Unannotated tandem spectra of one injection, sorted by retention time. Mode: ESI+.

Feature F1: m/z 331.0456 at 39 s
{56.9657, 45} {85.0113, 9} {125.1077, 12} {142.0178, 10} {164.0233, 11} {177.0219, 9} {178.0535, 38} {181.0651, 11} {199.0758, 22} {217.0863, 8} {225.0550, 57} {243.0655, 51} {261.0762, 11} {269.0151, 29} {269.0451, 30} {287.0555, 86} {305.0662, 28} {331.0454, 100}

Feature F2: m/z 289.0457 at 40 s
{59.0613, 2} {80.9486, 100} {90.9774, 7} {100.0764, 4} {102.1284, 13} {103.1317, 2} {104.9929, 8} {112.8965, 4} {186.9125, 3} {230.9388, 2} {271.0349, 2} {289.0460, 22}

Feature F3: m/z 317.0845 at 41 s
{62.9826, 2} {80.9486, 100} {82.9456, 57} {138.9066, 2} {140.9038, 4} {154.9693, 13} {164.9303, 69} {186.9123, 7} {198.8625, 8} {200.8596, 4} {212.9726, 8} {222.8888, 7} {238.9521, 2} {244.8709, 11} {258.8182, 2} {280.9626, 6}

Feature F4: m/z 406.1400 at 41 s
{80.9486, 100} {82.9457, 40} {96.9224, 34} {112.8963, 9} {114.8935, 5} {138.9070, 4} {140.9039, 4} {164.9307, 16} {186.9123, 28} {198.8624, 10} {204.9234, 6} {220.9101, 4} {244.8710, 46} {256.8210, 8} {291.0445, 15} {302.8298, 19} {349.1855, 5} {360.7878, 4}

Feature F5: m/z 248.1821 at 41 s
{57.0618, 1} {60.0727, 1} {61.0697, 1} {80.9486, 3} {126.1281, 19} {127.1247, 11} {128.1350, 21} {129.1316, 24} {130.0631, 1} {130.1416, 32} {131.1384, 25} {132.0701, 1} {191.0398, 1} {230.1700, 1} {248.1808, 100}

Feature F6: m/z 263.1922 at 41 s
{80.9487, 6} {82.9456, 6} {127.1251, 7} {129.1319, 24} {130.1416, 15} {131.1386, 24} {142.9485, 15} {144.0631, 2} {164.9304, 100} {245.1815, 8} {263.1919, 40}

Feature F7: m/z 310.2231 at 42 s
{59.0613, 8} {80.9486, 28} {82.9456, 18} {90.9774, 5} {106.9512, 6} {135.0034, 6} {164.9305, 10} {174.9120, 5} {174.9383, 4} {191.0412, 3} {267.2163, 14} {269.1791, 100} {270.1623, 5} {270.1853, 4} {293.0163, 3} {310.2239, 6}

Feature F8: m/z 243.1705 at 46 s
{59.0619, 31} {80.9486, 35} {85.0768, 3} {87.0561, 3} {98.0973, 3} {106.9517, 2} {113.0966, 12} {145.0975, 4} {176.0664, 3} {182.0990, 3} {185.1288, 3} {186.0742, 13} {187.1235, 22} {203.0085, 100} {211.1446, 3} {225.1602, 3} {228.0875, 7} {243.1705, 14}

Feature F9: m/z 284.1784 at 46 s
{64.9783, 4} {80.9486, 70} {87.0271, 4} {90.9773, 10} {92.0171, 2} {96.9225, 4} {98.9197, 5} {115.0218, 18} {123.0420, 3} {143.0163, 2} {149.0188, 2} {158.9644, 5} {160.0429, 4} {164.9303, 5} {223.1055, 2} {223.1420, 3} {243.1110, 13} {284.1801, 100}

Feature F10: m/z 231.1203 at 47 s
{58.0660, 5} {59.0612, 3} {80.9486, 91} {90.9774, 14} {95.0499, 2} {100.0763, 4} {104.9929, 16} {110.0580, 5} {113.1076, 3} {126.0529, 5} {141.0008, 6} {158.0273, 7} {163.0847, 4} {171.0205, 2} {171.0869, 8} {172.0947, 5} {214.0903, 2} {231.1209, 100}

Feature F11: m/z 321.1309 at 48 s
{168.1021, 1} {186.0734, 1} {187.0582, 2} {279.0398, 18} {280.0432, 8} {321.1313, 100}

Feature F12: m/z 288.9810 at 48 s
{80.9486, 11} {147.0532, 100} {148.0569, 4} {162.0767, 12} {288.9816, 14}

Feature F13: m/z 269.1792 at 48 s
{59.0613, 2} {80.9486, 62} {82.9456, 34} {85.0114, 2} {87.0270, 4} {92.0173, 4} {115.0217, 22} {123.0420, 4} {126.0749, 2} {143.0163, 4} {160.0429, 8} {164.9301, 4} {181.0837, 6} {208.8729, 7} {209.1143, 2} {228.0840, 2} {252.0366, 2} {269.1790, 100}

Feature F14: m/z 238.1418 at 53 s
{59.0501, 46} {105.0341, 100} {163.0756, 57} {238.1417, 8}

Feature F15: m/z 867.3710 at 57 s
{437.1947, 12} {453.1681, 100} {454.1713, 11}

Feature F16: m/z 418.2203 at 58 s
{91.0549, 4} {107.0862, 3} {119.0860, 100} {120.0893, 70} {121.0926, 19} {135.0807, 3} {136.0842, 2}

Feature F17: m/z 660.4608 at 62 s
{57.0708, 3} {58.0661, 3} {67.0038, 3} {68.9110, 3} {88.0762, 3} {89.0605, 14} {133.0860, 4} {177.1126, 3} {230.2479, 21} {231.2528, 9} {244.2638, 7} {245.2656, 4} {246.2442, 11} {266.0349, 3} {274.2744, 100} {275.2792, 5} {448.2687, 3} {459.2837, 7}

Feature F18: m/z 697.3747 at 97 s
{59.0613, 100}

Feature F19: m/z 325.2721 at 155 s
{92.0840, 5} {97.0800, 2} {103.0762, 2} {149.0239, 35} {150.0272, 3} {263.7898, 2} {284.3312, 3} {286.7221, 2} {325.2721, 100}

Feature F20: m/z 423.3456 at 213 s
{88.1128, 71} {92.0915, 4} {132.9189, 2} {149.0237, 3} {179.0531, 2} {423.3452, 100}

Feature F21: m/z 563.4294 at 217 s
{58.9175, 3} {59.0614, 6} {112.9642, 4} {141.1281, 3} {147.9754, 3} {174.9890, 4} {212.8682, 4} {235.9315, 4} {280.9673, 4} {339.2508, 100} {340.2546, 5} {407.2439, 4} {424.0056, 5} {460.3082, 4} {563.4277, 84}

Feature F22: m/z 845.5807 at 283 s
{92.0910, 6} {184.0738, 5} {212.1539, 3} {217.1592, 15} {219.1747, 100} {220.1785, 6} {260.1646, 15} {346.1761, 7} {564.3469, 5} {754.4908, 4}

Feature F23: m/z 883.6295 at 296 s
{90.1200, 3} {127.1118, 6} {301.1418, 14} {327.2539, 15} {349.2349, 5} {413.2674, 100} {414.2709, 7} {493.3513, 88} {494.3555, 13} {499.9974, 4}

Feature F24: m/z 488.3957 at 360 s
{50.0106, 5} {55.0859, 6} {57.0708, 59} {92.0908, 20} {127.1119, 39} {327.2531, 100}

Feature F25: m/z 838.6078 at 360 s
{86.0972, 16} {92.0845, 2} {125.0006, 9} {184.0739, 100} {780.5538, 11} {781.5610, 3}

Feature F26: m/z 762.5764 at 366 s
{72.0128, 2} {86.0972, 17} {91.8763, 3} {125.0002, 10} {172.9910, 2} {184.0739, 100} {185.0771, 6} {186.0783, 3} {223.9225, 2} {304.2212, 2} {500.5634, 3} {704.5227, 11} {732.1249, 3}

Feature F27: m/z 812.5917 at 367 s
{86.0970, 20} {125.0000, 9} {129.0704, 2} {144.0572, 2} {184.0738, 100} {200.1819, 2} {284.7873, 2} {584.8633, 2} {635.9797, 2} {754.5316, 16}

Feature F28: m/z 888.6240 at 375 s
{86.0972, 16} {125.0003, 11} {184.0738, 100} {830.5728, 18} {831.5699, 2}

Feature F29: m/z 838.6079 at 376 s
{60.0817, 2} {86.0971, 18} {125.0004, 10} {184.0737, 100} {185.0771, 2} {780.5529, 17}

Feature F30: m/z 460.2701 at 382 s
{59.0613, 25} {119.0860, 100} {135.0808, 25} {453.1238, 6}

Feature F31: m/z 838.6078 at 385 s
{86.0972, 17} {125.0003, 9} {184.0738, 100} {240.9559, 2} {737.8754, 2} {780.5543, 14} {781.5671, 2}

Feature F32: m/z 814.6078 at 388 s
{60.0817, 4} {86.0972, 18} {125.0001, 10} {184.0738, 100} {756.5546, 15} {757.5606, 3}

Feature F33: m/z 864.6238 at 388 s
{60.0817, 4} {86.0972, 17} {125.0000, 7} {184.0739, 100} {806.5698, 16} {807.5679, 2}

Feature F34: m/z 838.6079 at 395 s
{60.0817, 3} {86.0972, 18} {125.0003, 11} {184.0738, 100} {185.0771, 3} {780.5554, 15} {781.5532, 3}

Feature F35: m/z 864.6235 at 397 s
{60.0817, 3} {86.0972, 16} {125.0003, 8} {184.0738, 100} {185.0772, 2} {806.5712, 16} {807.5735, 3}

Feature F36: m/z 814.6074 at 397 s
{60.0817, 3} {86.0973, 15} {125.0002, 9} {184.0739, 100} {756.5553, 13} {757.5560, 3}

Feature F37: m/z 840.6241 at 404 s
{60.0817, 4} {86.0972, 17} {125.0003, 9} {184.0739, 100} {185.0779, 2} {782.5715, 14} {783.5750, 3}

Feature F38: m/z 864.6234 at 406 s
{60.0819, 3} {79.0764, 2} {86.0974, 25} {125.0003, 9} {184.0739, 100} {268.1533, 2} {437.4517, 2} {724.7553, 2} {806.5725, 19} {814.2620, 2}

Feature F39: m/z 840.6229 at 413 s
{60.0817, 4} {86.0972, 17} {125.0003, 9} {184.0739, 100} {185.0775, 2} {782.5717, 14} {783.5720, 3}

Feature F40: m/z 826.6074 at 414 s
{60.0814, 3} {86.0972, 20} {119.0483, 3} {125.0001, 4} {169.9814, 3} {184.0740, 100} {614.8927, 4} {661.8356, 4} {768.5563, 21} {769.5605, 6} {793.1326, 4}

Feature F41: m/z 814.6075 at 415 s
{60.0817, 3} {86.0972, 18} {125.0004, 8} {184.0739, 100} {185.0773, 3} {756.5557, 17} {757.5570, 3}

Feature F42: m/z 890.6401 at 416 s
{86.0973, 14} {95.0863, 4} {125.0002, 8} {184.0739, 100} {327.2901, 3} {424.0429, 2} {613.5168, 10} {677.4795, 2} {711.5192, 2} {832.5873, 19} {833.5880, 3}

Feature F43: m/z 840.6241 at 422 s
{86.0972, 20} {125.0003, 11} {184.0740, 100} {782.5699, 16} {783.5715, 4}

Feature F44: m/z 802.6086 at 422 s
{60.0818, 2} {86.0972, 15} {125.0004, 10} {184.0739, 100} {744.5593, 12} {745.5583, 2}

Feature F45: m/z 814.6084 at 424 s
{60.0817, 4} {86.0972, 18} {125.0003, 9} {184.0739, 100} {185.0774, 3} {756.5553, 16} {757.5602, 2}

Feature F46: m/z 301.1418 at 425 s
{66.9769, 5} {106.0661, 9} {285.9268, 11} {301.1437, 100}

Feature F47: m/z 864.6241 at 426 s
{60.0817, 4} {86.0972, 19} {125.0005, 10} {184.0739, 100} {185.0780, 2} {806.5698, 14} {807.5719, 3}

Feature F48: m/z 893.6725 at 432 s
{86.0972, 18} {125.0004, 8} {184.0738, 100} {806.5712, 18} {807.5740, 2}

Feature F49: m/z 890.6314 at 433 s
{86.0972, 21} {104.1078, 3} {125.0003, 8} {184.0739, 100} {185.0774, 3} {832.5856, 16} {833.5903, 4}

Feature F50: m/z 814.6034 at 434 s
{86.0972, 20} {125.0001, 9} {184.0738, 100} {185.0768, 4} {756.5558, 13} {757.5558, 5}

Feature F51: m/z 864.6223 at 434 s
{60.0817, 3} {86.0972, 19} {125.0003, 10} {184.0738, 100} {185.0771, 2} {806.5709, 16} {807.5739, 5}

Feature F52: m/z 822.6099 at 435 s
{60.0817, 4} {86.0972, 22} {125.0003, 9} {184.0738, 100} {185.0774, 5} {725.5580, 3} {764.5618, 10} {765.5597, 3}

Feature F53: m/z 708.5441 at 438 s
{60.0817, 4} {86.0972, 20} {87.1005, 4} {125.0003, 12} {184.0739, 100} {185.0774, 22} {186.0782, 10} {708.5449, 3}

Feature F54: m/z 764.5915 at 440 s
{60.0817, 3} {86.0972, 16} {125.0002, 9} {184.0738, 100} {185.0776, 8} {186.0783, 3} {705.5822, 2} {706.5377, 10}

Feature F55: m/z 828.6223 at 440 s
{86.0972, 19} {125.0004, 9} {146.9824, 6} {184.0740, 100} {185.0777, 3} {645.4875, 4} {769.4811, 4} {770.5739, 13}

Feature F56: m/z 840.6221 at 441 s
{60.0818, 4} {86.0972, 17} {125.0003, 10} {184.0739, 100} {782.5703, 14} {783.5754, 2}

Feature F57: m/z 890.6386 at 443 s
{86.0972, 17} {125.0002, 10} {184.0738, 100} {185.0773, 3} {832.5863, 16} {833.5897, 5}

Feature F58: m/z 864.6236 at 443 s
{60.0817, 2} {86.0972, 17} {125.0001, 10} {184.0738, 100} {264.2688, 9} {265.2724, 8} {521.5122, 4} {806.5701, 16} {807.5731, 4}

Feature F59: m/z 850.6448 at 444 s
{60.0817, 3} {86.0972, 17} {125.0004, 10} {184.0739, 100} {185.0770, 3} {792.5910, 14} {793.5998, 5}

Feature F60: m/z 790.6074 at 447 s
{60.0817, 3} {86.0972, 16} {125.0002, 9} {184.0738, 100} {185.0774, 2} {732.5556, 15} {733.5531, 3}

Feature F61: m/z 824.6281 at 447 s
{86.0972, 22} {125.0002, 11} {184.0739, 100} {766.5772, 13}

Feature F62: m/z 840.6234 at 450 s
{60.0817, 3} {86.0972, 17} {125.0002, 10} {184.0738, 100} {185.0773, 2} {782.5712, 13} {783.5748, 3}

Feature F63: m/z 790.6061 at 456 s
{60.0818, 3} {86.0972, 16} {125.0002, 9} {184.0738, 100} {185.0774, 3} {732.5549, 17} {733.5581, 4}

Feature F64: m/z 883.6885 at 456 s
{86.0972, 17} {125.0002, 10} {184.0737, 100} {782.5714, 11} {783.5737, 4}

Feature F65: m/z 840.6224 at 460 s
{60.0817, 3} {86.0972, 18} {125.0003, 10} {184.0738, 100} {782.5711, 15} {783.5768, 3}

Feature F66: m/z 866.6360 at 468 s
{60.0817, 3} {86.0972, 15} {125.0002, 9} {184.0739, 100} {185.0773, 2} {808.5871, 16} {809.5887, 4}

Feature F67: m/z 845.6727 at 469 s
{60.0818, 3} {86.0972, 15} {125.0002, 8} {184.0738, 100} {185.0770, 2} {758.5699, 14} {759.5734, 3}

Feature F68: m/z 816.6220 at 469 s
{60.0817, 3} {86.0972, 15} {125.0002, 9} {184.0738, 100} {185.0776, 2} {758.5706, 17} {759.5740, 4}

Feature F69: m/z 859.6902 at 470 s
{60.0817, 4} {86.0973, 16} {125.0002, 8} {184.0739, 100} {758.5721, 14} {759.5737, 4}

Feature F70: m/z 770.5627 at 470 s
{60.0816, 3} {86.0973, 19} {125.0006, 11} {184.0739, 100} {185.0769, 6} {196.0735, 3} {770.5718, 6}

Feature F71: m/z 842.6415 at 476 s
{60.0819, 3} {86.0972, 17} {92.0908, 2} {125.0001, 10} {184.0736, 100} {784.5858, 14} {785.5922, 3}

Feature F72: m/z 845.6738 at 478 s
{60.0816, 3} {86.0971, 17} {125.0002, 9} {184.0737, 100} {185.0772, 6} {186.0789, 2} {758.5707, 11} {759.5770, 3} {786.5900, 2}

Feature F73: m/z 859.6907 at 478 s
{60.0818, 2} {86.0971, 16} {125.0000, 10} {184.0738, 100} {185.0770, 2} {758.5714, 16} {759.5752, 4}

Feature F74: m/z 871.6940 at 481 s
{86.0972, 17} {125.0002, 9} {184.0739, 100} {185.0772, 2} {784.5850, 17} {785.5879, 4}

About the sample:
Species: Homo sapiens
Sample: material: plasma; method: positive mode (ESI+); extract: chloroform/methanol (2:1)
Title: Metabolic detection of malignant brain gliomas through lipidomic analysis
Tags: Malignant brain gliomas, Lipidomics
